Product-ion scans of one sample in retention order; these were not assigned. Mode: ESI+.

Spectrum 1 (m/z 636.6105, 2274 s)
- 99.0604|2
- 158.9635|13
- 159.9719|2
- 165.1627|2
- 224.1720|2
- 226.9513|27
- 227.9554|3
- 228.9548|4
- 255.2326|8
- 281.2490|8
- 282.2531|5
- 283.2637|100
- 284.2665|25
- 285.2747|2
- 295.9407|2
- 309.2787|89
- 310.2822|16
- 311.2897|7
- 328.3183|4
- 357.3406|2
- 430.2453|2
- 633.4349|3

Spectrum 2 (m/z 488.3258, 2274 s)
- 97.0279|2
- 120.9659|16
- 145.9978|13
- 158.9836|4
- 159.9815|2
- 176.9919|67
- 195.0032|14
- 220.0359|5
- 347.2867|2
- 361.2674|2
- 365.3051|13
- 367.3198|5
- 368.3149|3
- 427.1580|2
- 427.2549|9
- 429.2750|6
- 441.9154|2
- 445.2686|100
- 446.2720|27
- 447.2839|31
- 448.2880|7
- 485.3363|3

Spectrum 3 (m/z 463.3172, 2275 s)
- 98.0957|2
- 98.9858|2
- 111.0747|1
- 111.1154|2
- 116.9975|1
- 129.0471|1
- 142.0259|3
- 155.0116|8
- 155.9759|1
- 156.0758|3
- 165.1652|1
- 171.0590|2
- 186.0885|1
- 199.1040|2
- 293.9059|1
- 294.3157|100
- 295.3181|8
- 299.0569|1
- 312.3255|19
- 337.1643|4
- 392.2928|10
- 448.3159|3

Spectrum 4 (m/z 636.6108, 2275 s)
- 145.1033|3
- 158.9625|9
- 194.1144|3
- 226.9509|46
- 227.9596|4
- 232.1447|3
- 255.2320|5
- 281.2473|9
- 282.2575|3
- 283.2629|100
- 283.3245|4
- 284.2657|24
- 285.2658|5
- 294.9386|3
- 309.2781|98
- 310.2837|33
- 311.2941|11
- 312.2965|4
- 320.3231|4
- 354.3666|3
- 362.9219|3
- 510.2829|4

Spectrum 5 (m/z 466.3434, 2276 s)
- 97.1026|1
- 98.9854|2
- 112.1086|2
- 142.0265|2
- 155.0103|7
- 294.3163|100
- 295.3180|22
- 296.3258|2
- 297.3252|1
- 312.3258|24
- 313.3281|6
- 314.3385|1
- 338.1656|1
- 374.2812|2
- 378.1937|1
- 392.2925|8
- 393.2946|2
- 448.3160|4
- 449.3131|1
- 463.3023|19
- 464.3072|17

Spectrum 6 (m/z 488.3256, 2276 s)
- 120.9671|19
- 122.1078|2
- 145.9979|16
- 164.8843|2
- 176.9925|94
- 177.9950|4
- 195.0015|16
- 219.0548|3
- 275.1146|2
- 365.3009|9
- 366.3024|3
- 367.3181|7
- 368.3189|3
- 427.2584|8
- 428.2610|3
- 429.2717|5
- 430.2807|2
- 445.2696|100
- 446.0038|3
- 446.2739|18
- 447.2831|45
- 448.2894|10

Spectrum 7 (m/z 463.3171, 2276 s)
- 98.9846|2
- 112.0091|1
- 123.1205|1
- 124.0155|1
- 125.0008|2
- 127.0336|2
- 135.0205|1
- 142.0265|2
- 155.0092|2
- 156.0746|3
- 186.0856|3
- 243.1155|2
- 252.7475|1
- 294.3156|100
- 295.3176|8
- 312.3259|28
- 313.3273|2
- 337.1612|7
- 392.2927|14
- 393.3111|2
- 405.7260|2
- 448.3155|2

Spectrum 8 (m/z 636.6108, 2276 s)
- 139.1123|3
- 146.9821|3
- 158.9629|6
- 191.1097|3
- 207.1968|3
- 226.9513|22
- 228.9640|2
- 255.2315|3
- 281.2480|3
- 283.2630|100
- 284.2641|22
- 285.2639|3
- 305.2437|3
- 309.2786|78
- 310.2845|10
- 311.2907|11
- 312.2845|4
- 362.9251|4
- 436.3328|3
- 602.3306|3
- 633.4030|3
- 634.4246|3

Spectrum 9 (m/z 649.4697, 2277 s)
- 104.1116|20
- 133.0824|18
- 146.9805|27
- 167.9787|33
- 226.9524|34
- 227.9563|21
- 295.2742|18
- 297.2886|20
- 309.2780|26
- 311.2976|18
- 321.2489|18
- 379.3196|18
- 449.2407|53
- 450.2419|34
- 451.2704|18
- 473.8986|18
- 510.2930|100
- 511.2923|53
- 512.3058|50
- 513.3087|53
- 533.2680|18
- 646.3925|26

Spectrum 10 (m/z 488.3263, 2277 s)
- 111.1208|2
- 120.9661|11
- 145.9980|12
- 147.0834|2
- 176.9918|91
- 177.9968|7
- 195.0036|9
- 196.0068|2
- 203.1219|2
- 220.0376|2
- 294.3178|3
- 365.2981|6
- 367.3191|7
- 368.3172|3
- 427.2597|12
- 428.2549|2
- 429.2715|7
- 445.2696|100
- 446.2727|36
- 447.2835|34
- 448.2902|5
- 485.1261|3

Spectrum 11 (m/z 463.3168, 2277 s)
- 98.9837|2
- 109.0993|2
- 112.0490|2
- 124.9983|2
- 130.1016|1
- 142.0267|3
- 142.0564|1
- 146.9773|1
- 155.0105|11
- 156.0755|2
- 170.8082|1
- 186.0835|2
- 198.0519|2
- 199.0944|1
- 223.0620|1
- 271.2122|1
- 294.3159|100
- 295.3197|10
- 312.3256|21
- 337.1624|3
- 392.2927|10
- 448.3127|1

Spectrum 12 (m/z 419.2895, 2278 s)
- 112.0500|13
- 120.9594|16
- 129.0516|15
- 136.0783|14
- 141.0535|15
- 142.0605|41
- 171.0602|17
- 199.0930|13
- 200.1053|19
- 203.0383|13
- 214.1161|15
- 221.0577|17
- 227.2005|15
- 272.2839|14
- 292.1299|13
- 293.1349|100
- 294.1406|25
- 295.1444|15
- 333.1610|15
- 417.3158|15

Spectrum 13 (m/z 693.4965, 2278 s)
- 133.0847|12
- 147.0882|9
- 153.0662|11
- 177.1143|9
- 181.1561|9
- 184.0763|29
- 185.0786|17
- 226.9479|15
- 305.2460|10
- 307.2628|9
- 309.2799|100
- 310.2781|12
- 349.1798|11
- 349.2615|9
- 354.9132|9
- 356.2928|9
- 365.1378|9
- 366.1566|12
- 398.7721|10
- 399.2010|9
- 510.2982|12
- 555.2733|12

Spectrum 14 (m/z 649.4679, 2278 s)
- 133.0840|30
- 146.9821|22
- 226.9481|27
- 242.9235|25
- 265.2763|16
- 267.1642|18
- 285.2990|16
- 297.2777|17
- 320.2293|21
- 321.2133|16
- 321.2525|16
- 323.2153|22
- 359.2109|18
- 372.1978|19
- 372.2323|18
- 449.2404|39
- 450.2324|27
- 451.2541|18
- 510.2920|100
- 511.3018|72
- 512.3061|42
- 513.3067|27

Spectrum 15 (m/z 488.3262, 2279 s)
- 120.9667|15
- 139.1310|2
- 145.9977|13
- 158.9822|2
- 161.8275|2
- 164.0067|4
- 176.9926|100
- 177.9956|5
- 178.9970|3
- 195.0026|15
- 219.0960|2
- 220.0310|3
- 294.3148|3
- 365.3028|8
- 366.3050|3
- 427.2588|11
- 428.2659|4
- 429.2709|4
- 445.2693|86
- 446.2725|39
- 447.2817|34
- 448.2888|4

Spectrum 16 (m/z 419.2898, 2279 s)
- 120.0798|22
- 135.1175|16
- 142.0586|25
- 146.9821|22
- 155.0630|20
- 156.0771|43
- 171.0634|17
- 173.0239|21
- 185.0716|16
- 217.1142|18
- 217.1874|17
- 247.0871|19
- 293.1355|100
- 294.1401|28
- 318.3159|17
- 370.9867|19
- 402.3053|22
- 417.3047|17

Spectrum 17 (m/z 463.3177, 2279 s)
- 98.9845|2
- 120.8347|1
- 125.0015|1
- 136.0226|2
- 142.0263|2
- 155.0119|10
- 156.0733|2
- 198.0527|2
- 271.1500|1
- 279.2333|1
- 282.1411|1
- 294.2638|1
- 294.3161|100
- 295.3193|9
- 312.3254|25
- 313.3294|1
- 337.1654|4
- 392.2902|7
- 393.2903|2
- 406.8561|1
- 448.3201|4
- 449.3122|1

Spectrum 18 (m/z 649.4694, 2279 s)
- 133.0862|43
- 141.1598|17
- 167.9792|39
- 177.1119|15
- 179.0271|15
- 184.0713|26
- 185.0732|15
- 199.1940|15
- 226.9507|26
- 255.2316|17
- 297.2452|15
- 349.1835|32
- 442.2163|16
- 448.3497|17
- 449.2387|47
- 450.2589|23
- 473.2885|16
- 510.2935|100
- 511.2917|41
- 512.3115|63
- 513.3114|29
- 532.1805|18

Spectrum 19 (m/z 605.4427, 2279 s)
- 104.1064|53
- 132.9883|48
- 165.0954|48
- 170.0321|48
- 188.9610|60
- 189.1031|48
- 200.9519|72
- 226.9557|100
- 230.0020|50
- 253.1396|48
- 259.1052|48
- 259.1469|48
- 309.2757|65
- 313.2127|65
- 314.2320|67
- 319.2530|50
- 337.2066|50
- 429.3426|50
- 488.3148|53
- 510.3011|78
- 549.3257|50
- 603.3893|78

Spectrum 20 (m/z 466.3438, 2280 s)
- 98.9843|1
- 124.0172|2
- 136.0180|1
- 142.0246|2
- 155.0098|8
- 186.0847|1
- 198.0506|1
- 294.3153|100
- 295.3179|22
- 296.3192|3
- 312.3263|25
- 313.3293|4
- 314.3306|1
- 392.2919|7
- 393.3015|1
- 448.3207|2
- 463.3044|13
- 464.3042|7

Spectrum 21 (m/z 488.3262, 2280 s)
- 120.9655|15
- 145.9971|13
- 164.0059|3
- 176.9926|79
- 177.9949|6
- 195.0029|13
- 220.0360|3
- 294.3217|3
- 347.2877|3
- 365.3012|10
- 366.3021|5
- 367.3169|5
- 368.3118|2
- 396.2668|2
- 419.2781|2
- 427.2571|11
- 429.2741|3
- 445.2695|100
- 446.2718|22
- 447.2843|32
- 448.2871|7
- 488.3217|3

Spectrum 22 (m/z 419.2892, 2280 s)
- 124.9960|21
- 142.0590|30
- 155.0684|21
- 162.9751|17
- 171.0639|22
- 187.0705|16
- 195.1684|18
- 199.0931|31
- 221.0573|17
- 253.2028|17
- 292.1293|16
- 293.1385|100
- 294.1364|29
- 294.2024|15
- 296.2280|21
- 321.1443|17
- 333.1627|16
- 349.1648|22
- 417.2438|15

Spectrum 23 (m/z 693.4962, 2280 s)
- 134.0911|8
- 135.1152|8
- 142.0351|9
- 147.0688|9
- 157.0453|9
- 182.1636|9
- 184.0736|17
- 185.0839|10
- 204.1914|8
- 226.9571|9
- 309.2781|100
- 310.2853|26
- 365.1355|16
- 384.3453|16
- 402.2334|8
- 467.3084|9
- 510.3048|12
- 512.3035|9
- 552.4815|9
- 552.5190|14
- 684.1919|9
- 691.4290|9

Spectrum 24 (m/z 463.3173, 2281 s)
- 95.0861|1
- 98.9852|3
- 111.0389|2
- 127.0358|1
- 142.0253|1
- 142.0635|1
- 153.1655|1
- 155.0104|7
- 155.0640|2
- 158.9621|2
- 181.0250|1
- 196.8635|1
- 243.1193|2
- 268.3145|2
- 294.3157|100
- 295.3200|13
- 312.3261|23
- 313.3303|2
- 337.1674|1
- 392.1813|1
- 392.2930|7
- 448.3253|2

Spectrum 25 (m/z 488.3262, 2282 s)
- 120.9657|15
- 145.9980|19
- 164.0108|4
- 176.9926|81
- 177.9969|6
- 178.9975|3
- 195.0034|19
- 220.0340|2
- 359.2032|2
- 365.3016|13
- 366.3036|4
- 367.3150|6
- 368.3243|4
- 427.2597|10
- 428.2612|3
- 429.2697|5
- 445.2690|100
- 446.2743|20
- 447.2827|42
- 448.2836|6
- 449.2762|3
- 486.1059|3

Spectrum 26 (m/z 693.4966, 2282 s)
- 105.1099|14
- 161.0948|14
- 162.9447|11
- 171.0680|12
- 177.1089|17
- 184.0738|20
- 270.9765|12
- 305.2518|12
- 308.2936|12
- 309.2801|100
- 310.2851|11
- 319.2422|13
- 384.4128|11
- 387.2870|12
- 407.2090|14
- 510.2869|16
- 514.4502|23
- 532.3721|22
- 550.5225|11
- 552.5236|12
- 638.4531|11
- 655.9604|13

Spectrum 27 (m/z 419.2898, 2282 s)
- 112.0481|19
- 122.0595|15
- 142.0594|32
- 146.9843|12
- 155.0632|13
- 187.0963|16
- 199.0958|16
- 221.0544|14
- 237.8620|15
- 293.1355|100
- 294.1389|25
- 369.7623|15

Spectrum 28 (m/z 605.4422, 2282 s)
- 104.1095|69
- 133.0273|39
- 133.0847|37
- 175.1486|39
- 177.1126|100
- 181.9973|41
- 200.9479|59
- 226.9534|59
- 265.9633|41
- 267.1219|39
- 287.2331|41
- 298.3087|43
- 306.2482|39
- 313.2180|37
- 321.2310|44
- 323.3368|41
- 389.2419|39
- 447.2810|41
- 474.3054|43
- 510.2888|46
- 536.3621|44
- 559.2125|50

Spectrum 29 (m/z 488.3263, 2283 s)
- 97.0316|2
- 120.9662|11
- 145.9969|18
- 164.0075|4
- 176.7863|2
- 176.9923|79
- 177.9941|2
- 195.0037|13
- 219.0608|2
- 229.1133|2
- 294.3139|2
- 347.2974|3
- 365.3042|11
- 366.3045|5
- 367.3173|5
- 427.2579|13
- 428.2647|3
- 429.2706|6
- 445.2682|100
- 446.2720|21
- 447.2827|49
- 448.2882|11

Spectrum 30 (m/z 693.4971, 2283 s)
- 104.0994|9
- 133.0869|8
- 135.0759|7
- 153.0573|8
- 171.1382|9
- 184.0731|12
- 226.9468|32
- 281.9207|9
- 309.2783|100
- 310.2792|32
- 313.1124|8
- 372.9076|8
- 385.3371|9
- 421.2124|8
- 510.2906|12
- 532.3806|10
- 533.3724|10
- 583.3362|10
- 638.4495|13
- 642.2491|9
- 673.7173|8
- 691.1729|8

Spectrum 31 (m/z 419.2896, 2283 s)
- 112.0490|30
- 146.9821|17
- 153.0032|17
- 157.0927|16
- 163.0868|16
- 184.0771|21
- 199.0936|30
- 200.0957|21
- 221.0548|15
- 277.0482|16
- 292.1259|16
- 293.1377|100
- 294.1388|19
- 349.2169|17
- 401.3010|21
- 417.2562|16

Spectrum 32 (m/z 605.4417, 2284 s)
- 73.9224|47
- 90.9808|47
- 104.1095|45
- 133.0846|70
- 134.0842|100
- 173.1310|51
- 184.0696|94
- 226.9566|57
- 228.9568|45
- 242.9265|45
- 255.1712|47
- 283.2593|47
- 315.2903|47
- 323.1509|45
- 337.1080|43
- 347.3061|51
- 350.2133|43
- 413.3177|45
- 430.9176|55
- 476.3209|47
- 510.2711|45
- 547.3160|49

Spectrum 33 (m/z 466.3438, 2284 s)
- 98.9825|2
- 111.1141|1
- 113.1312|1
- 142.0257|2
- 155.0110|8
- 198.0651|1
- 294.3156|100
- 295.3178|19
- 296.3180|3
- 312.3251|21
- 313.3277|4
- 392.2936|4
- 393.2986|1
- 448.3154|2
- 463.3016|7
- 464.3072|4

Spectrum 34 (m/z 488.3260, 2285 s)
- 120.9656|14
- 145.9982|16
- 153.1360|2
- 164.0114|3
- 176.9924|80
- 177.9961|3
- 195.0028|18
- 275.1070|2
- 365.3008|9
- 366.3074|4
- 367.3155|5
- 368.3218|3
- 427.2553|12
- 428.2660|6
- 429.2704|6
- 430.2685|2
- 445.0553|3
- 445.2682|100
- 446.2734|25
- 447.2822|39
- 448.2847|7
- 486.1177|2

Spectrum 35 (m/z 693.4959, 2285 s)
- 129.0538|23
- 135.0851|22
- 146.9796|23
- 158.1235|22
- 158.9651|22
- 164.0072|28
- 167.9795|27
- 171.1356|27
- 175.1038|23
- 177.1063|22
- 178.1173|46
- 184.0771|58
- 309.2802|100
- 310.2821|51
- 316.1910|23
- 335.2962|27
- 406.1865|23
- 450.2459|23
- 472.3114|23
- 473.2944|36
- 507.3616|23
- 638.4531|34

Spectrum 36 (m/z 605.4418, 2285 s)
- 89.0549|36
- 133.0854|100
- 147.0833|38
- 197.0057|34
- 198.0172|38
- 212.9945|38
- 226.9535|53
- 261.2194|52
- 265.9567|41
- 275.1091|34
- 295.3082|38
- 298.3155|38
- 311.2892|40
- 313.2144|60
- 430.5173|40
- 511.3055|36
- 530.4343|34
- 546.2606|34
- 549.3430|40
- 589.4213|38
- 601.5206|38
- 603.3628|50

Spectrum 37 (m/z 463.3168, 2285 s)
- 98.9852|4
- 111.0809|1
- 124.0133|2
- 127.0349|2
- 142.0266|2
- 155.0111|5
- 156.0777|1
- 158.9643|1
- 173.8459|1
- 224.0617|1
- 268.2995|1
- 294.3156|100
- 295.3207|7
- 299.0633|1
- 312.3254|28
- 313.3290|2
- 337.1659|3
- 392.2927|7
- 425.7701|1
- 448.3215|4

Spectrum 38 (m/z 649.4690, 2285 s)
- 106.9503|12
- 133.0846|19
- 146.9845|13
- 158.9671|12
- 167.9782|34
- 169.9828|12
- 242.9226|12
- 251.1821|14
- 261.2160|22
- 282.2812|12
- 305.2460|20
- 309.2828|25
- 310.2973|13
- 349.2614|12
- 449.2396|36
- 510.2925|100
- 511.2920|39
- 512.3032|52
- 533.3674|16
- 534.2783|18
- 568.8064|14
- 647.3951|16

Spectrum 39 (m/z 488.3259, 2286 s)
- 120.9655|17
- 145.9985|12
- 158.9825|2
- 176.9923|57
- 177.9974|4
- 178.9958|3
- 195.0033|10
- 196.0096|2
- 219.0527|2
- 347.3004|3
- 365.3031|8
- 367.3169|7
- 368.3253|2
- 427.2578|7
- 428.2596|3
- 429.2734|2
- 445.2680|100
- 445.4244|2
- 446.2722|25
- 447.2812|37
- 448.2857|8
- 485.1127|2

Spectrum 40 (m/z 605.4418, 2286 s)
- 104.1063|50
- 133.0872|100
- 134.0957|62
- 158.9596|45
- 165.0910|45
- 177.1115|45
- 200.9825|45
- 207.1423|48
- 215.0129|48
- 226.9473|43
- 261.2229|95
- 289.1568|45
- 297.2280|48
- 301.1413|71
- 309.2021|52
- 338.1125|52
- 338.2368|48
- 403.2069|55
- 532.3683|48
- 540.3105|48
- 549.3315|67
- 603.4189|50

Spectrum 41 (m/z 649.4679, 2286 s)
- 146.9796|22
- 158.9671|20
- 167.9802|46
- 189.0921|21
- 226.9492|55
- 242.9218|38
- 258.0916|26
- 283.2623|41
- 285.2432|31
- 297.2831|61
- 305.2412|22
- 309.2796|31
- 311.2857|21
- 449.2398|76
- 450.2365|26
- 510.2917|100
- 511.2962|84
- 511.5123|23
- 512.2974|68
- 513.3164|62
- 532.3669|25
- 533.2861|22

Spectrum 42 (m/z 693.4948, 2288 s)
- 135.1221|8
- 141.1645|9
- 184.0752|9
- 185.0704|7
- 238.1135|9
- 265.1629|7
- 282.1644|7
- 309.2790|100
- 310.2841|11
- 312.3002|7
- 337.1079|8
- 383.3740|7
- 417.2151|7
- 449.2383|7
- 510.2954|9
- 514.4561|12
- 559.3064|7
- 559.4615|7
- 613.4326|9
- 654.4337|8
- 669.4203|7
- 691.4149|7

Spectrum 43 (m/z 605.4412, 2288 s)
- 104.1075|100
- 111.1166|48
- 133.0842|57
- 135.0828|52
- 150.1321|45
- 165.0910|50
- 172.9741|52
- 175.0933|48
- 177.1103|55
- 200.9478|52
- 254.1495|62
- 259.2011|57
- 261.2216|57
- 269.9530|50
- 305.2519|50
- 308.2555|52
- 331.2747|52
- 449.3015|48
- 477.3193|50
- 547.3484|57
- 549.3267|62
- 603.3264|52

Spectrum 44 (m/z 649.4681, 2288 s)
- 146.9831|19
- 147.0423|16
- 158.9696|21
- 167.9805|77
- 184.0797|27
- 187.0935|19
- 226.9500|35
- 242.9172|16
- 243.1155|16
- 295.2644|17
- 297.2800|53
- 309.2800|35
- 337.1137|16
- 369.2616|19
- 371.3658|20
- 449.2422|47
- 451.2558|23
- 473.3013|33
- 510.2939|100
- 511.2949|47
- 512.3075|65
- 513.3134|30

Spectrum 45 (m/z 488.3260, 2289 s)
- 120.9655|13
- 145.9977|12
- 164.0107|4
- 176.9923|74
- 177.9977|4
- 195.0040|10
- 219.0602|2
- 347.2973|2
- 365.3039|10
- 367.3155|7
- 368.3203|2
- 368.6850|2
- 427.2566|11
- 428.2650|2
- 429.2769|4
- 445.2701|100
- 446.2721|26
- 447.2835|39
- 448.2900|5
- 471.2736|2
- 486.1182|2
- 486.3507|2

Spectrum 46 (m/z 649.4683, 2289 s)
- 110.1109|13
- 167.9805|30
- 186.0725|13
- 221.1312|14
- 223.0927|13
- 226.9506|22
- 297.2791|13
- 306.8888|14
- 309.2860|13
- 377.2277|13
- 417.2639|20
- 449.2370|20
- 450.2424|39
- 451.2456|28
- 467.2956|14
- 489.3125|13
- 510.2906|100
- 511.2956|48
- 511.3533|14
- 512.3076|53
- 513.3123|24
- 583.3315|13

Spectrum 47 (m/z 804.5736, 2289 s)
- 80.8857|10
- 146.9814|59
- 164.0099|19
- 184.0726|100
- 203.1813|9
- 226.9525|18
- 244.9635|10
- 262.2702|9
- 388.2829|11
- 464.2278|12
- 513.3126|10
- 532.3664|31
- 589.4553|9
- 599.5009|17
- 621.4799|41
- 622.4769|27
- 628.5282|10
- 744.5078|9
- 745.4771|35
- 746.4866|25
- 747.4971|20
- 802.4225|9

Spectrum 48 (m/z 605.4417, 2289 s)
- 104.1045|43
- 133.0883|41
- 148.0857|41
- 165.0881|48
- 176.9873|61
- 179.0058|46
- 188.1556|54
- 200.9506|41
- 213.0149|50
- 226.9543|48
- 261.2216|100
- 267.0862|43
- 309.1917|43
- 313.2220|43
- 325.1949|87
- 342.3076|46
- 403.2509|50
- 476.2989|48
- 510.2846|48
- 511.3281|50
- 585.2153|46
- 603.4017|65

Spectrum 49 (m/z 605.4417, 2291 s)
- 121.0643|73
- 123.0852|100
- 125.0199|85
- 133.0867|92
- 147.0809|73
- 148.9846|77
- 158.9656|85
- 177.1088|73
- 208.0906|85
- 261.2345|81
- 264.9267|77
- 265.9625|100
- 266.0638|77
- 270.2836|77
- 316.2336|81
- 333.2027|77
- 349.2615|89
- 401.1856|89
- 447.2516|85
- 490.2894|96
- 510.2857|96
- 549.3381|85

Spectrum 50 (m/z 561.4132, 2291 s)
- 107.0902|100
- 123.1161|81
- 145.9955|74
- 177.1090|68
- 305.2401|61
- 310.1889|61
- 319.2174|68
- 355.3178|64
- 491.3332|61
- 505.2860|61
- 559.1434|52
- 559.3412|68
- 559.3802|87
- 559.4946|64

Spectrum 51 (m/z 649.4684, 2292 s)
- 100.0880|16
- 167.9831|64
- 184.0742|37
- 226.9501|30
- 228.9539|25
- 265.2795|17
- 297.2779|46
- 298.2812|24
- 309.2784|27
- 310.2796|26
- 311.2940|22
- 323.2953|24
- 362.9281|27
- 449.2385|19
- 510.2925|100
- 511.2965|42
- 512.3062|54
- 513.3094|30
- 532.3822|32
- 533.2725|22
- 578.5163|18
- 640.3260|19

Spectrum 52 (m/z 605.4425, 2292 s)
- 97.1032|76
- 105.1161|76
- 124.9360|59
- 147.0785|59
- 177.1143|54
- 184.0738|65
- 191.0217|54
- 195.0073|54
- 222.1583|62
- 261.2245|57
- 265.1047|65
- 265.9711|84
- 282.2780|62
- 305.2513|62
- 349.2764|100
- 431.3477|57
- 444.1918|92
- 505.4067|57
- 547.2999|62
- 583.1682|62
- 603.3933|59
- 603.5070|68

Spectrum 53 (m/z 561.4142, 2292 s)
- 113.0593|77
- 118.0730|67
- 146.9902|87
- 169.1544|67
- 203.0935|77
- 217.1112|73
- 234.1117|67
- 246.0975|70
- 261.2216|100
- 264.2670|67
- 267.2673|73
- 268.9708|63
- 270.2798|63
- 275.1718|67
- 332.1547|67
- 352.9831|77
- 365.3752|67
- 376.2514|63
- 417.7311|87
- 493.3139|70
- 559.1341|43
- 559.3353|57

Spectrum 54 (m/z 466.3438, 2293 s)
- 98.9850|3
- 124.0152|2
- 142.0269|3
- 155.0098|9
- 173.0184|1
- 198.0541|1
- 220.1213|1
- 294.3159|100
- 295.3190|25
- 296.3209|3
- 312.3259|25
- 313.3297|8
- 314.3387|2
- 392.2931|6
- 393.2953|2
- 448.3167|2
- 449.3291|1
- 463.3019|2
- 464.3039|2

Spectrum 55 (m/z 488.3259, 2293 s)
- 120.9660|18
- 145.9981|9
- 164.0065|2
- 176.9927|81
- 177.9954|3
- 195.0016|9
- 219.0505|2
- 294.3100|2
- 319.1357|2
- 365.3017|10
- 366.3099|2
- 367.3191|3
- 427.2577|11
- 428.2591|2
- 429.2726|3
- 430.2906|2
- 445.2691|100
- 446.2704|22
- 447.2826|32
- 448.2927|6
- 471.3010|2
- 486.1148|2

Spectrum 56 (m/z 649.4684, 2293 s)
- 135.0043|15
- 146.9855|14
- 166.0325|15
- 167.9788|22
- 297.2778|31
- 309.2811|22
- 310.2774|18
- 353.2036|14
- 378.8899|15
- 405.2176|14
- 449.2383|38
- 450.2421|19
- 451.2564|22
- 473.2949|14
- 507.4737|19
- 510.2927|100
- 511.2920|80
- 512.3057|59
- 515.3777|15
- 522.5654|14
- 532.3617|20
- 533.3735|18

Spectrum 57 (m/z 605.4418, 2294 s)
- 99.0406|48
- 135.0089|65
- 147.0785|50
- 168.0676|48
- 177.1116|100
- 188.1038|72
- 200.9431|62
- 228.8877|60
- 261.2292|55
- 265.9580|58
- 303.2670|52
- 310.3044|52
- 313.1723|60
- 391.2095|50
- 423.1734|55
- 427.2443|52
- 434.8846|50
- 451.2760|62
- 510.2966|87
- 547.3301|58
- 554.5725|50
- 603.4092|70

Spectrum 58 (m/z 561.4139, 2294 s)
- 104.1034|51
- 133.0847|81
- 134.1026|45
- 137.0564|43
- 173.0814|45
- 195.0070|40
- 226.9507|40
- 267.1642|51
- 287.2365|40
- 357.1414|40
- 357.2354|40
- 425.2535|43
- 458.3226|49
- 460.3337|40
- 501.4545|43
- 503.3528|55
- 525.3413|45
- 530.3566|43
- 558.3466|68
- 559.0809|40
- 559.1204|66
- 559.3436|100

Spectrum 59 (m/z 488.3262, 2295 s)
- 120.9671|12
- 145.9974|13
- 164.0099|2
- 176.9927|84
- 177.9957|5
- 195.0031|11
- 220.0327|2
- 295.3186|2
- 347.2975|3
- 365.3019|9
- 366.3083|2
- 367.3165|5
- 368.3264|2
- 397.2659|2
- 427.2585|12
- 428.2605|4
- 429.2738|5
- 445.2689|100
- 446.2718|25
- 447.2837|32
- 448.2860|8
- 485.1188|2

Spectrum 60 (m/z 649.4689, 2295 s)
- 104.1075|19
- 134.0842|33
- 167.9795|58
- 184.0751|23
- 226.9564|20
- 297.2832|43
- 298.2823|29
- 309.2783|100
- 311.2943|21
- 350.1649|19
- 362.2656|17
- 380.1409|18
- 443.3458|21
- 449.2393|48
- 450.2434|21
- 451.2691|23
- 510.2940|92
- 511.2943|66
- 512.3049|71
- 645.5940|21
- 647.3549|25
- 647.3965|22

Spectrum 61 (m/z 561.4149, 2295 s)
- 109.1035|77
- 177.1143|61
- 260.0854|61
- 261.2164|58
- 267.2669|71
- 272.2543|74
- 282.2802|68
- 298.3412|71
- 331.1771|87
- 356.2740|77
- 363.2350|65
- 387.2199|61
- 496.5426|68
- 511.3011|68
- 542.9990|71
- 550.8240|61
- 558.4263|58
- 558.5626|48
- 559.1435|55
- 559.2830|61
- 559.3730|100

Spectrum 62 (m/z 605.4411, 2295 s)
- 136.1061|73
- 147.0833|81
- 159.9739|88
- 165.0912|69
- 184.0711|77
- 194.9962|92
- 209.1157|77
- 226.9617|100
- 265.9646|65
- 283.0836|73
- 287.2297|73
- 296.3170|73
- 305.2469|65
- 310.0628|73
- 315.2232|77
- 319.1322|73
- 336.9255|73
- 347.2173|73
- 417.2314|77
- 504.4596|73
- 509.1546|81
- 603.3646|69

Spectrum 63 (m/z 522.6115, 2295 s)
- 117.0857|77
- 120.9666|63
- 164.0088|100
- 184.0700|83
- 185.9894|77
- 252.2704|69
- 255.2379|86
- 264.2670|63
- 267.1610|63
- 283.2680|71
- 319.0398|60
- 361.2749|83
- 382.2058|83
- 383.2910|71
- 426.1805|63
- 458.3225|60
- 481.2311|66
- 495.9004|60
- 507.3796|66
- 513.8262|71
- 519.3959|69
- 520.3402|71

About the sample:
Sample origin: Homo sapiens
Mass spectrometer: maXis
Clinical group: cystic fibrosis
Material: sputum
Method: maXis instrument, HPLC
Project: CF sputum HPLC CF v non-CF maxis
